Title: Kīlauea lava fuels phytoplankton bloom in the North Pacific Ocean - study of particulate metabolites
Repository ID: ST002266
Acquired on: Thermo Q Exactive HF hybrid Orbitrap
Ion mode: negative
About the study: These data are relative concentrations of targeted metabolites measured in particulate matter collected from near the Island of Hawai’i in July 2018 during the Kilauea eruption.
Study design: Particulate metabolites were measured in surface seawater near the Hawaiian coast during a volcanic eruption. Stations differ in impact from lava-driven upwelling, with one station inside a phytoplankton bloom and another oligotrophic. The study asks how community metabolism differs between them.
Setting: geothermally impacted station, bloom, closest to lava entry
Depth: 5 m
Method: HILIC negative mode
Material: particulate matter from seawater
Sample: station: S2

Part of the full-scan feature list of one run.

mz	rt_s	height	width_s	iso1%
522.0501	743	1.0e5	6	-
259.0134	743	9.2e4	17	-
293.0996	743	8.8e4	6	-
85.0284	743	8.7e4	24	-
99.9246	743	6.2e4	6	-
225.7956	743	5.4e4	6	-
353.0283	744	3.3e5	9	-
168.0272	744	2.6e5	10	-
147.0291	744	1.8e5	14	-
194.9964	744	1.6e5	7	-
200.9861	744	1.3e5	7	-
221.9664	744	1.3e5	9	-
147.0422	744	1.3e5	6	-
225.9721	744	1.1e5	6	-
337.0624	744	8.2e4	6	-
264.0412	744	6.5e4	5	-
61.1146	745	3.4e5	24	-
60.9670	745	2.0e5	10	-
61.0170	745	1.7e5	11	-
84.0079	745	7.6e4	21	-
499.2001	746	2.9e5	5	-
316.0853	746	7.0e4	8	-
140.9184	747	1.3e5	7	-
387.0044	747	8.5e4	10	-
60.9735	747	8.4e4	6	-
421.0352	747	6.8e4	8	-
432.0729	748	2.0e5	10	-
61.0359	748	1.6e5	45	-
434.0707	748	1.6e5	10	-
671.2137	748	1.0e5	5	-
416.1456	749	1.4e5	8	-
114.9352	750	3.3e5	17	-
377.0862	750	2.1e5	8	-
375.1193	750	1.4e5	8	-
375.1319	750	7.3e4	8	-
399.1554	751	2.4e5	8	-
390.1202	751	2.0e5	7	-
391.0971	751	1.8e5	9	-
288.9095	751	9.8e4	17	-
170.8327	751	8.8e4	12	-
88.0029	751	6.9e4	16	-
135.8939	751	5.3e4	7	-
94.9560	752	7.7e4	26	-
107.0491	752	4.5e4	14	-
232.9248	753	2.2e5	18	-
341.1094	753	1.5e5	9	-
227.7781	753	1.2e5	45	-
209.9340	753	8.2e4	17	-
113.0233	754	5.4e4	8	-
160.0608	754	5.3e4	6	-
88.0393	756	1.9e5	8	-
63.9996	756	6.6e4	9	-
187.9872	756	2.2e5	8	-
172.0096	756	1.2e5	10	-
134.9597	756	9.4e4	74	-
103.0390	757	9.2e4	47	-
137.9397	757	8.7e4	15	-
115.0026	757	7.5e4	12	-
214.8325	757	6.1e4	15	-
140.9647	757	4.5e4	9	-
61.1146	758	3.2e5	11	-
258.9213	758	5.4e4	14	-
131.0341	759	1.5e5	15	-
415.1463	759	9.9e4	8	-
233.1545	759	6.4e4	24	-
157.0151	761	2.7e5	25	-
61.0272	761	1.6e5	20	-
161.0449	761	1.2e5	9	-
173.8282	761	1.0e5	28	-
314.8816	761	9.0e4	16	-
217.0829	761	8.0e4	9	-
157.0505	761	7.8e4	14	-
84.0080	761	7.4e4	12	-
214.0803	762	2.4e5	51	-
158.0076	762	1.8e5	20	-
60.9741	762	9.8e4	14	-
210.0593	763	1.6e5	22	-
151.0393	763	5.5e4	8	-
211.7863	764	7.0e4	21	-
171.8309	765	2.6e5	56	-
126.9026	765	7.6e4	18	-
213.7837	766	1.2e5	27	-
215.7811	766	1.1e5	35	-
135.8939	766	1.0e5	22	-
150.9374	766	9.5e4	19	-
239.1402	766	5.3e4	15	-
83.0239	767	3.2e5	7	-
92.0243	767	1.1e5	9	-
111.0189	767	9.2e4	19	-
283.6297	767	6.8e4	73	-
129.0547	767	6.6e4	30	-
109.0397	768	2.9e5	8	-
115.0390	768	1.3e5	27	-
182.9050	768	9.1e4	40	-
98.0237	768	7.5e4	15	-
60.8695	769	3.5e5	19	-
306.0501	769	1.5e5	8	-
61.0096	769	1.0e5	55	-
223.7980	769	9.3e4	38	-
112.9982	769	5.6e4	10	-
